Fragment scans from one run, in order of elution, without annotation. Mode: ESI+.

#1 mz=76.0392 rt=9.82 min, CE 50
60.4667 <690>
76.0396 <999>

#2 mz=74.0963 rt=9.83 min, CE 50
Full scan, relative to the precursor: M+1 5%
46.0651 <105>
74.0964 <999>

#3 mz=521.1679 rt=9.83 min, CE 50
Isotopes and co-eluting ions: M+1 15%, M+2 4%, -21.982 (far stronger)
205.7773 <37>
254.7014 <32>
261.0880 <74>
283.0700 <999>

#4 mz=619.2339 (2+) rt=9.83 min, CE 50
170.5140 <848>
172.9181 <857>
310.2602 <904>
443.5231 <959>
466.8950 <837>
530.4294 <999>
699.4221 <882>
995.0558 <971>

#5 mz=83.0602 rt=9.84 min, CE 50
42.0338 <999>
83.0602 <278>

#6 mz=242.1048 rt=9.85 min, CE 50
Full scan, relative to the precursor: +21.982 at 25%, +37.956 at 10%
210.8999 <201>
242.1057 <999>

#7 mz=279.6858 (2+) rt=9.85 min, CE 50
70.0652 <233>
71.8283 <150>
76.2399 <146>
84.0808 <376>
103.7793 <128>
107.8051 <135>
120.0807 <350>
128.1069 <176>
175.9301 <143>
183.1497 <363>
205.6437 <150>
206.1526 <622>
279.6855 <999>
306.2196 <200>
400.8355 <162>

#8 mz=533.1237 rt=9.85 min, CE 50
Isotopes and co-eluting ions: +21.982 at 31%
152.0672 <837>
232.2593 <930>
245.1263 <925>
274.9898 <922>
296.0233 <999>
437.3744 <917>

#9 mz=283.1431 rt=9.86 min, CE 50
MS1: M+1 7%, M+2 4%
112.0997 <43>
131.1179 <141>
239.1059 <999>
266.2329 <37>

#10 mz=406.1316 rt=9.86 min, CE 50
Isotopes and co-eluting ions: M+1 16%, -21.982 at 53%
101.9385 <290>
104.1638 <273>
115.2399 <242>
215.3184 <298>
328.7133 <271>
373.6364 <296>
406.1320 <999>

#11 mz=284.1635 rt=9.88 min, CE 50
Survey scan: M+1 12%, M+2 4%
89.0598 <194>
228.4305 <233>
231.9278 <202>
239.1049 <999>

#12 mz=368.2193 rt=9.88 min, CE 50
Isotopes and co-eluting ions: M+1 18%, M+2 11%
52.5074 <842>
62.7296 <832>
63.2891 <799>
68.7230 <827>
80.8743 <846>
107.4663 <930>
115.3621 <851>
140.8493 <898>
258.4860 <932>
330.6203 <999>

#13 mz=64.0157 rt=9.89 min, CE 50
48.1924 <999>

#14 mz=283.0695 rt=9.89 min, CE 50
60.1726 <125>
62.1514 <103>
73.2242 <112>
118.3376 <140>
218.4067 <128>
239.1060 <999>
283.0701 <435>

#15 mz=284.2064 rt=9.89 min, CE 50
68.1579 <363>
68.3181 <295>
77.6833 <270>
92.8601 <307>
119.2338 <315>
133.8780 <265>
239.1063 <999>

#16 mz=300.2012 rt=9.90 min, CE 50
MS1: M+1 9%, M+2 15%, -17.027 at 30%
94.2751 <977>
133.6003 <999>
194.6907 <882>
206.9178 <898>

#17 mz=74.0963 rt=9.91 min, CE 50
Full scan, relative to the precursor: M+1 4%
46.0651 <115>
74.0964 <999>

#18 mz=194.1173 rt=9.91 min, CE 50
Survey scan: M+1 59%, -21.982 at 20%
58.0653 <244>
107.0489 <304>
135.0440 <999>
194.1179 <519>

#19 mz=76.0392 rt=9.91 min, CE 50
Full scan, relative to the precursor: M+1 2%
45.0393 <295>
49.5620 <260>
49.8105 <256>
60.7647 <262>
63.9910 <303>
65.4913 <276>
76.0394 <999>

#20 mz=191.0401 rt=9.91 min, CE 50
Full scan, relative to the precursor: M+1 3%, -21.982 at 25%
43.3763 <170>
45.8428 <187>
69.8726 <205>
108.6882 <200>
173.0294 <225>
191.0404 <999>

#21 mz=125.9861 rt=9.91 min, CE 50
41.3028 <251>
41.7342 <258>
41.8445 <245>
52.4758 <257>
58.4073 <219>
62.2704 <241>
87.5145 <258>
88.3969 <224>
99.5232 <237>
108.0448 <999>

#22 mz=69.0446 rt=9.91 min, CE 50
57.0926 <92>
69.0446 <999>

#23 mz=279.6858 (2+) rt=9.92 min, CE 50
67.5848 <218>
80.6188 <213>
84.0809 <273>
120.0810 <195>
183.1505 <277>
187.7413 <223>
206.1522 <337>
218.6886 <234>
260.3509 <224>
279.6862 <999>
306.2163 <240>
390.2330 <206>

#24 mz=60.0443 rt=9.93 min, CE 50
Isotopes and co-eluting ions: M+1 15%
42.0338 <22>
43.0178 <379>
60.0444 <999>

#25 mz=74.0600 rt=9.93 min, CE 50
46.0651 <999>

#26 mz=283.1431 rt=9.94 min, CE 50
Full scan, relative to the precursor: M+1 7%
131.1177 <323>
145.1325 <311>
239.1063 <999>

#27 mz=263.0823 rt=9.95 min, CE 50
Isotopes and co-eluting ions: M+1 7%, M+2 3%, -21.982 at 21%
79.9396 <454>
154.1647 <522>
160.9671 <633>
247.2965 <461>
263.0842 <999>

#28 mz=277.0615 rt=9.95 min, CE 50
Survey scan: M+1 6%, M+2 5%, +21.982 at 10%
59.9487 <659>
94.8669 <715>
179.7806 <703>
213.8009 <522>
277.0639 <999>

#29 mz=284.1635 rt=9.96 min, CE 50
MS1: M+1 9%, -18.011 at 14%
50.9929 <740>
60.8952 <688>
128.9444 <734>
239.1052 <999>

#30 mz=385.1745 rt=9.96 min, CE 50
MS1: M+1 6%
68.6295 <387>
76.4346 <426>
104.3907 <460>
130.0501 <383>
236.7166 <438>
239.1068 <999>
338.1996 <515>

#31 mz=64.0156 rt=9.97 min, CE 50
42.3394 <999>
60.8565 <998>

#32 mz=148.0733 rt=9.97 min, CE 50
56.0495 <22>
57.0529 <29>
84.0443 <386>
85.0476 <999>
102.0745 <25>
103.0582 <33>
130.0502 <44>
131.0536 <552>

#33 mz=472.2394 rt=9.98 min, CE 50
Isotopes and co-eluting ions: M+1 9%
64.9058 <468>
84.0807 <999>
86.0964 <890>
195.0403 <556>

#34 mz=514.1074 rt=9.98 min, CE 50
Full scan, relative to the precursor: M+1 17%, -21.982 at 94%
168.9432 <510>
195.9906 <673>
240.9881 <999>
282.0154 <633>
324.0516 <590>
356.3420 <426>
369.0486 <896>
479.0558 <449>

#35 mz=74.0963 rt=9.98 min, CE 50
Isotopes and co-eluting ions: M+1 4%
46.0651 <110>
74.0964 <999>

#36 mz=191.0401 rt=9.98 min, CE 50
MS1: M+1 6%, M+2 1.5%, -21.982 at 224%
51.5965 <95>
70.5378 <70>
137.7159 <70>
146.7097 <73>
191.0402 <999>

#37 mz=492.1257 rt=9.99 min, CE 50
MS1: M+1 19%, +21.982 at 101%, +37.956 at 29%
55.5820 <998>
92.4782 <856>
111.4361 <801>
167.3590 <999>
199.6131 <908>
207.8889 <828>

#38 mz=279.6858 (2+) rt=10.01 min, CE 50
86.2019 <290>
157.1831 <297>
172.7218 <293>
238.6738 <326>
261.3438 <303>
279.6863 <999>

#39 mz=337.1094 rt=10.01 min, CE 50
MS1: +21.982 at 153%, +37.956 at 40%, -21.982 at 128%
65.0820 <934>
93.9798 <927>
110.9855 <769>
191.0402 <999>
327.8119 <764>

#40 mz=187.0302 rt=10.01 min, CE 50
119.9746 <999>
120.1393 <490>
179.8503 <551>
185.4398 <483>

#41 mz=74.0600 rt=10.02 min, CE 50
46.0651 <999>
74.0600 <45>

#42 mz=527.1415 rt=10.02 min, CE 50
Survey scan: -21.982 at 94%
59.5010 <124>
86.4287 <129>
115.5658 <122>
178.4917 <110>
190.1815 <125>
191.0397 <999>

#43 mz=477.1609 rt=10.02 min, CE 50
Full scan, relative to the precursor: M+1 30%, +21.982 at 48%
57.7214 <773>
70.3847 <695>
94.9046 <879>
112.8820 <999>
209.6854 <795>

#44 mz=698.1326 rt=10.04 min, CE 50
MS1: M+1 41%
208.0864 <654>
334.9543 <999>

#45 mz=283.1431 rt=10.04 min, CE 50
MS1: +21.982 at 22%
68.6400 <421>
79.3019 <415>
107.9453 <382>
110.4233 <352>
148.5159 <446>
193.4640 <340>
223.4962 <382>
239.1079 <999>

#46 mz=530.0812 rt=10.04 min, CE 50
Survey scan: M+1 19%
62.1892 <997>
69.6930 <859>
79.0555 <759>
93.8176 <901>
113.8099 <895>
427.4901 <999>
438.5498 <864>

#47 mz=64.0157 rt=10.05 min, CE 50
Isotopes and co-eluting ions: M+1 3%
40.2227 <999>
46.9418 <839>
48.4262 <837>
59.2200 <741>

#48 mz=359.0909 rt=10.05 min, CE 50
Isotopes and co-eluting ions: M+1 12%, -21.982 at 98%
95.1797 <75>
96.6527 <60>
149.3958 <66>
191.0403 <999>
212.2031 <65>

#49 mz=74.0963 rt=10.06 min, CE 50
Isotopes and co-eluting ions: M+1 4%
46.0651 <107>
74.0964 <999>

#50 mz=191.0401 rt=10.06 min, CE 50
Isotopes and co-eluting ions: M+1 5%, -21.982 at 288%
56.0863 <93>
147.8282 <95>
173.0299 <203>
191.0404 <999>

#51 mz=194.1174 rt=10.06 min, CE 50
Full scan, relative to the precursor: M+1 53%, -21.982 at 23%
55.0176 <68>
58.0651 <284>
107.0492 <255>
135.0440 <999>
194.1172 <661>

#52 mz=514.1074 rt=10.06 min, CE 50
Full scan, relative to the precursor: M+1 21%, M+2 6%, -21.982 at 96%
77.5456 <581>
108.6257 <618>
114.1959 <512>
195.9907 <593>
324.0509 <694>
369.0496 <999>

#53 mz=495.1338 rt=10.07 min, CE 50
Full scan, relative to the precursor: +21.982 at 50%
72.4640 <784>
79.6924 <947>
91.3640 <999>
98.8047 <917>
157.3942 <959>

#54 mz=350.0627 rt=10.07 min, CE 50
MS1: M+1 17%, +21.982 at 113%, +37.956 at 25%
56.5131 <519>
61.9756 <562>
110.2190 <502>
116.9981 <999>
248.1807 <563>

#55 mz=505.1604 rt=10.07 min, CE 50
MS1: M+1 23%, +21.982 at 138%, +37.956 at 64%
61.4269 <935>
67.8231 <831>
69.0626 <819>
74.4166 <902>
102.1184 <878>
111.6224 <975>
470.3754 <999>

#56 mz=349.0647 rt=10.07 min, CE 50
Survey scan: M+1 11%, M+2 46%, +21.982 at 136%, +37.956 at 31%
116.0008 <285>
118.8944 <278>
159.0062 <999>
196.8177 <299>
208.0139 <289>

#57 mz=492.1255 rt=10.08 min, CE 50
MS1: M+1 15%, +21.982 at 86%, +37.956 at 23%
83.1406 <756>
97.3709 <738>
116.7497 <821>
137.6724 <999>
201.3900 <781>

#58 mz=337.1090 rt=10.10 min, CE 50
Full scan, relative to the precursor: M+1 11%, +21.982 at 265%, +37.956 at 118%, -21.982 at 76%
71.0665 <805>
84.6742 <999>
91.3143 <921>
118.7886 <797>
160.6531 <853>
217.8918 <992>
309.3787 <823>

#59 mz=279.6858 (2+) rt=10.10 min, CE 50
68.5911 <450>
74.3304 <442>
75.2440 <422>
139.2437 <477>
151.6006 <396>
206.1542 <446>
266.6279 <542>
279.6868 <999>

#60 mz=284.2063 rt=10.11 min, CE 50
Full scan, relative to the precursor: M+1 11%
82.5021 <742>
90.8569 <719>
104.9994 <999>
153.4566 <786>
162.6106 <755>
186.5669 <716>

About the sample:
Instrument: Thermo Orbitrap Exploris 240
This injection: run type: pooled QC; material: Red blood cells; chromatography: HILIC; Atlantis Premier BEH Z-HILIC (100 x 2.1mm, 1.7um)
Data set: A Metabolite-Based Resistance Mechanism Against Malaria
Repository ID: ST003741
